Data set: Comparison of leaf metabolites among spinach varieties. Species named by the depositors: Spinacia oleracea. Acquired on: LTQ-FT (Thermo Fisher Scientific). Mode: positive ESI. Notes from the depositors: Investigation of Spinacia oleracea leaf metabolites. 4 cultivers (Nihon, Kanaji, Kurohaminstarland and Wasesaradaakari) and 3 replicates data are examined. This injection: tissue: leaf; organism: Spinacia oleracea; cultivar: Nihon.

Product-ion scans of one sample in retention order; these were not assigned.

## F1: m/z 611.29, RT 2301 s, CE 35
strong (>30%): 397.23 398.20 399.22 448.30 449.28 450.21 579.25
medium (5-30%): 195.16 196.22 197.24 366.17 367.30 369.27 370.20 437.17 438.14 578.47 594.25

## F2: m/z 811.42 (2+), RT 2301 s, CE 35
strong (>30%): 680.23 736.93
medium (5-30%): 666.28 680.95 722.96 788.49 793.63 1066.54 1164.64 1165.49 1166.51 1222.54
weak (<5%): 728.19 737.94

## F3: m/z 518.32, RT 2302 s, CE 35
strong (>30%): 184.11 500.31

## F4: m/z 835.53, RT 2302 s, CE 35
strong (>30%): 548.30 739.21 752.89 794.07 794.82 803.11 804.12 817.35 818.37
medium (5-30%): 415.22 678.93 682.16 696.36 697.31 743.66 752.05 753.56 761.41

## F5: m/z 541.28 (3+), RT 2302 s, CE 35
strong (>30%): 736.54
medium (5-30%): 491.30 509.72 680.03
weak (<5%): 525.68

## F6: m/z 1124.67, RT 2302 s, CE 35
strong (>30%): 1066.53
medium (5-30%): 1106.64
weak (<5%): 995.62

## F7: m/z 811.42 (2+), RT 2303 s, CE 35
strong (>30%): 680.20 736.72 737.47
medium (5-30%): 666.18 680.98 723.12 727.93 788.28 788.91 793.55 1066.44 1164.53 1165.51 1166.53 1222.54
weak (<5%): 666.95 1065.43

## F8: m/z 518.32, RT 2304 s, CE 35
strong (>30%): 184.14 500.26

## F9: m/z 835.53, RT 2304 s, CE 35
strong (>30%): 696.31 752.70 802.89
medium (5-30%): 437.18 553.47 572.08 575.20 682.47 685.42 687.50 697.12 760.82 794.30 794.91 817.35 822.60
weak (<5%): 473.18 772.97

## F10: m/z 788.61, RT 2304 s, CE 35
strong (>30%): 308.34 468.99 524.26 526.45 603.20 619.54 645.29 674.53 680.89 681.82 736.59 770.10 776.15
medium (5-30%): 432.13 505.58 519.55 665.86 730.45

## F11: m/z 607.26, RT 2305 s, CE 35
strong (>30%): 395.23
medium (5-30%): 363.16 396.18

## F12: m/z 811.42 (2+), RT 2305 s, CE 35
strong (>30%): 680.17 736.76 737.44
medium (5-30%): 666.18 680.93 723.00 788.45 793.24 1066.50 1164.69 1165.62 1222.66
weak (<5%): 995.38 1065.47

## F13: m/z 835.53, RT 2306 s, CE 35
strong (>30%): 696.20 752.79 794.48 802.76
medium (5-30%): 432.63 525.90 547.93 553.83 579.38 602.70 670.43 678.41 738.66 803.54 808.48 818.01 821.73 822.40

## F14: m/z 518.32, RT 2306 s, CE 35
strong (>30%): 184.23 500.24

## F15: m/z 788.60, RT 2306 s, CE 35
strong (>30%): 243.27 535.12 603.42 644.28 679.44 687.64 770.36
medium (5-30%): 339.14 462.23 504.57 585.50 605.51 611.28 614.02 622.35 670.40 726.30 733.18

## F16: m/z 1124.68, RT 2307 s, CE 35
strong (>30%): 1066.62 1106.59
medium (5-30%): 995.71 1065.97 1096.57
weak (<5%): 1038.68

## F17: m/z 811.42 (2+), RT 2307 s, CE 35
strong (>30%): 680.13 736.86
medium (5-30%): 666.53 680.89 722.70 788.27 793.24 794.03 1065.49 1066.48 1164.43 1165.47 1222.48
weak (<5%): 665.68 727.99 789.00 1166.58

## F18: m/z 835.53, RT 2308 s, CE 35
strong (>30%): 696.56 738.81 752.67 794.36 803.10
medium (5-30%): 554.88 683.00 685.20 698.04 743.89 753.32 785.86 793.59 794.98 813.21 817.11 817.90 826.00

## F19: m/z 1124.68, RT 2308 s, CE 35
strong (>30%): 1066.57
medium (5-30%): 995.57 1106.61
weak (<5%): 1038.52

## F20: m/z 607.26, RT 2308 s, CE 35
strong (>30%): 395.20
medium (5-30%): 363.16 396.23

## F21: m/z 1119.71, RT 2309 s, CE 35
strong (>30%): 470.63 759.14 858.96 1074.89 1090.10 1091.60
medium (5-30%): 891.68

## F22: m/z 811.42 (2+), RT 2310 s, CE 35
strong (>30%): 680.51 736.98
medium (5-30%): 666.17 679.85 722.96 728.05 737.86 788.43 793.84 1066.45 1164.48 1165.51 1166.51 1222.61
weak (<5%): 666.96

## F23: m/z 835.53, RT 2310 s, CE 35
strong (>30%): 548.47 696.20 753.50 802.99
medium (5-30%): 371.58 483.82 682.19 696.93 698.46 704.53 738.03 738.95 739.61 752.78 776.66 794.42 817.15 817.87

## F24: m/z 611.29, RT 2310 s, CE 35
strong (>30%): 397.29 398.26 399.25 449.26 450.25 579.27
medium (5-30%): 195.23 196.22 236.29 366.24 367.19 369.29 370.30 436.24 437.31 438.27 448.26 578.31

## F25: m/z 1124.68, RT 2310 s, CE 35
strong (>30%): 1066.54
medium (5-30%): 995.66 1106.61
weak (<5%): 1038.64

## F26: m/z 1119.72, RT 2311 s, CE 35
strong (>30%): 867.37 877.14 1013.47 1059.60 1101.47
medium (5-30%): 1061.45

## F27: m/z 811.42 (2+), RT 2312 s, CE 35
strong (>30%): 680.57 736.74
medium (5-30%): 666.35 679.79 722.79 723.47 737.53 788.49 793.54 794.24 1066.41 1164.64 1165.55 1166.56 1222.48
weak (<5%): 727.67 995.38 1065.46

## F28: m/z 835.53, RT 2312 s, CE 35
strong (>30%): 548.05 682.17 696.40 752.82 794.34 803.03
medium (5-30%): 454.31 553.27 579.39 674.02 682.86 753.90 795.41 804.18 809.38 811.68 812.82 826.25

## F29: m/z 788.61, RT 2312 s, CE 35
strong (>30%): 456.33 491.25 508.51 521.71 523.52 548.31 596.10 603.43 608.48 676.59 679.91 690.65 736.42
medium (5-30%): 413.06 555.42 626.09 727.98 767.92

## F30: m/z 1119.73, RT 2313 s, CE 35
strong (>30%): 744.49 830.33 1056.78

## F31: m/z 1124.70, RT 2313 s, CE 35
strong (>30%): 1066.55
medium (5-30%): 995.44 1106.65

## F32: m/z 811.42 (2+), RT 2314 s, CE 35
strong (>30%): 680.21 737.02
medium (5-30%): 666.18 666.80 680.99 722.78 736.33 788.31 793.23 794.01 1066.50 1164.51 1165.47 1166.62 1222.56
weak (<5%): 723.54 789.08 995.49

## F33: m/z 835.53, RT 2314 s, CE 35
strong (>30%): 696.25 753.17 794.36 803.15
medium (5-30%): 403.15 502.20 548.06 554.50 579.19 682.67 696.85 739.29 747.22 753.92 795.14 803.97 817.38 818.13

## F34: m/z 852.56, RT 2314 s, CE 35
strong (>30%): 722.68 805.60 820.82 834.56
medium (5-30%): 401.25 584.39 636.18 691.21 762.41 781.45 806.35

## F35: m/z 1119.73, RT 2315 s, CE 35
strong (>30%): 983.89 1084.10

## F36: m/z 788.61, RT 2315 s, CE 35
strong (>30%): 422.52 478.14 502.43 505.38 506.37 524.36 525.11 571.22 619.51 647.14 708.00 723.66 736.45 737.41 770.21
medium (5-30%): 603.46 752.31 771.47

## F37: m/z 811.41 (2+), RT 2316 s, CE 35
strong (>30%): 680.34 736.71 737.45
medium (5-30%): 666.23 722.83 728.27 788.55 793.46 1065.52 1066.51 1164.67 1165.53 1166.53 1222.48
weak (<5%): 794.18

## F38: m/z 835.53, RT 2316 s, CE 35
strong (>30%): 696.35 738.98 753.23 794.44 802.83 803.48 817.48
medium (5-30%): 455.21 511.07 539.20 548.07 675.56 682.53 793.06 795.53 808.54 813.31 825.68

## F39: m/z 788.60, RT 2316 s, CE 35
strong (>30%): 462.49 578.30 603.48 652.23 659.34 665.74 737.30 765.35 770.02 777.10
medium (5-30%): 503.28 505.22 605.73 612.52 673.14 683.28 715.68 750.25

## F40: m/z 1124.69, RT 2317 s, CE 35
strong (>30%): 1066.54
medium (5-30%): 995.62 1106.59
weak (<5%): 1096.61

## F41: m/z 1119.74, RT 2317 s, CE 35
strong (>30%): 610.14 667.99 795.37 932.45
medium (5-30%): 604.32

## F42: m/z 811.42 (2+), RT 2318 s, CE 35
strong (>30%): 680.22 736.94
medium (5-30%): 666.27 680.97 722.79 788.44 793.60 1066.55 1164.49 1165.52 1222.63
weak (<5%): 723.44 1065.40 1166.52

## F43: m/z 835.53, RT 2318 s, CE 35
strong (>30%): 471.96 548.18 696.36 752.89 753.52 794.40 802.90 803.66
medium (5-30%): 290.24 553.57 654.69 673.69 681.95 686.54 739.03 761.18 818.04 826.60

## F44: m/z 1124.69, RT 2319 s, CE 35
strong (>30%): 1066.50
medium (5-30%): 995.58 1106.72

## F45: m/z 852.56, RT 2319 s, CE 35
strong (>30%): 264.31 627.22 635.87 772.33 778.15 816.24 827.35
medium (5-30%): 456.47 461.16 489.33 500.57 561.37 740.95

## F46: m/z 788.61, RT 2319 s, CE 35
strong (>30%): 737.30
medium (5-30%): 444.26 494.87 503.28 524.26 536.32 558.63 603.35 608.41 612.31 659.14 770.58 771.41
weak (<5%): 489.13

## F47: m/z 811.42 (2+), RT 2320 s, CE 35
strong (>30%): 680.21 736.76 737.50
medium (5-30%): 666.37 681.00 722.81 788.58 793.66 1066.54 1164.56 1165.59 1166.60 1222.62
weak (<5%): 728.10

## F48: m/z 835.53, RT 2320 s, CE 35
strong (>30%): 696.51 752.69 794.29 795.21 803.00
medium (5-30%): 572.38 579.42 601.46 614.26 637.05 681.94 682.75 688.45 703.88 743.68 744.29 753.38 817.87

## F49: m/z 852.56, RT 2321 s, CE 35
strong (>30%): 402.07 645.93 708.33 754.73 810.59 838.59
medium (5-30%): 309.90 526.07 630.23 690.24 764.96 834.78

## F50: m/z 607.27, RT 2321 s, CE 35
strong (>30%): 395.23
medium (5-30%): 363.24 396.25

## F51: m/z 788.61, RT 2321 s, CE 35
strong (>30%): 463.84 526.14 548.55 603.52 608.36 705.92 714.73 736.99 738.90 741.85 770.15
medium (5-30%): 503.20 508.71 524.38 574.42 626.32 646.46 647.67

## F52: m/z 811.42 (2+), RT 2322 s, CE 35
strong (>30%): 680.56 736.75 737.54
medium (5-30%): 666.48 679.90 722.85 728.13 788.47 793.93 1066.45 1164.58 1165.52 1166.59 1222.57
weak (<5%): 995.41

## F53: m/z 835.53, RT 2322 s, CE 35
strong (>30%): 696.22 739.25 794.13 802.92 817.49
medium (5-30%): 478.60 488.94 534.06 547.97 660.20 672.84 722.24 752.29 753.12 754.15 795.16 803.76 818.33

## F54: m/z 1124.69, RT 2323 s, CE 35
strong (>30%): 1066.52
medium (5-30%): 995.62 1106.60

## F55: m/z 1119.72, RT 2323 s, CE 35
strong (>30%): 683.74 850.47 907.32
medium (5-30%): 371.97 570.18 603.53

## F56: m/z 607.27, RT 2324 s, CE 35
strong (>30%): 395.21
medium (5-30%): 363.23 396.31

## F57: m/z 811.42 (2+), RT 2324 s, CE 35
strong (>30%): 680.17 736.99
medium (5-30%): 666.22 680.96 722.78 723.55 736.36 788.44 794.05 1066.44 1164.53 1165.56 1222.52
weak (<5%): 727.86 793.36 1065.43

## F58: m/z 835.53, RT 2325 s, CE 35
strong (>30%): 752.63 794.29 803.00
medium (5-30%): 680.49 682.84 696.16 696.89 706.63 716.68 744.16 747.11 780.27 793.64 795.41 803.88 815.62 817.58 825.94

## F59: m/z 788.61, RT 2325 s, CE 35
strong (>30%): 307.08 413.45 506.47 521.81 551.03 554.15 603.55 622.98 624.83 626.40 680.39 719.88 737.43 752.66 770.29
medium (5-30%): 505.60 507.55 706.58

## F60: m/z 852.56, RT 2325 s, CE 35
strong (>30%): 485.41 608.43 628.90 654.36 721.63 764.91 770.41 802.67 834.40
medium (5-30%): 419.21 808.64 815.73

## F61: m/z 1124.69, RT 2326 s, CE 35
strong (>30%): 1066.56
medium (5-30%): 995.63 1106.62

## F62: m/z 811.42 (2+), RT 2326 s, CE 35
strong (>30%): 680.47 736.77 737.57
medium (5-30%): 666.25 666.99 679.80 722.80 727.96 788.49 794.00 995.49 1065.47 1066.51 1164.63 1165.57 1166.47 1222.60
weak (<5%): 793.32

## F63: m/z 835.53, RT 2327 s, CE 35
strong (>30%): 696.10 752.82 794.28 802.88
medium (5-30%): 471.94 549.05 678.56 682.71 696.76 738.81 760.87 795.54 804.09 813.99 817.14 817.89 820.10 826.57

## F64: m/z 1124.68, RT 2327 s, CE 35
strong (>30%): 1066.62
medium (5-30%): 995.63 1065.88 1106.61
weak (<5%): 1038.56

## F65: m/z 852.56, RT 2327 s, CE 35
strong (>30%): 492.16 498.24 572.25 576.57 743.10 749.57 793.15 830.41
medium (5-30%): 287.05 385.55 479.91 592.06 752.17 755.71 810.95 834.45

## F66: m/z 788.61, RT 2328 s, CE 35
strong (>30%): 376.50 548.74 554.21 603.51 625.92 737.15 765.14 770.50 771.30
medium (5-30%): 411.93 476.15 507.22 615.80 632.24 637.20 667.49 676.81 741.67

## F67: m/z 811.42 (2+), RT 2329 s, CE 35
strong (>30%): 680.20 736.73
medium (5-30%): 666.47 680.94 722.95 728.00 737.45 788.46 793.60 1066.51 1164.53 1165.54 1222.52
weak (<5%): 665.73 1065.53

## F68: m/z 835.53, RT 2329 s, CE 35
strong (>30%): 752.90 794.18 802.73
medium (5-30%): 455.02 566.35 571.64 585.45 673.89 681.82 696.30 696.97 743.29 768.61 795.03 798.92 803.46 809.49 817.74

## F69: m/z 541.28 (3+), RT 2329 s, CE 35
strong (>30%): 736.52
medium (5-30%): 491.33 509.67
weak (<5%): 525.67

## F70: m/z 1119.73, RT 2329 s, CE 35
strong (>30%): 665.82

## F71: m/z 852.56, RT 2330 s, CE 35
strong (>30%): 642.13 646.31 690.26 705.56 816.48 833.98 838.14
medium (5-30%): 434.59 506.85 510.11 570.65 607.32 628.35 699.92

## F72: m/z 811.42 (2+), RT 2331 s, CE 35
strong (>30%): 680.25 736.92
medium (5-30%): 666.37 680.97 722.76 788.58 793.72 1066.43 1164.58 1165.62 1222.55
weak (<5%): 723.54 737.92 1065.46

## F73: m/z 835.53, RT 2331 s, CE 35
strong (>30%): 682.61 696.34 752.53 753.28 794.10 802.77 803.40
medium (5-30%): 327.55 548.17 553.65 560.75 579.33 705.08 794.86 811.96 813.09 817.44 825.72

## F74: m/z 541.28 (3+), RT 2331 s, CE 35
strong (>30%): 736.51
medium (5-30%): 491.30 509.62 525.58
weak (<5%): 498.11 680.01
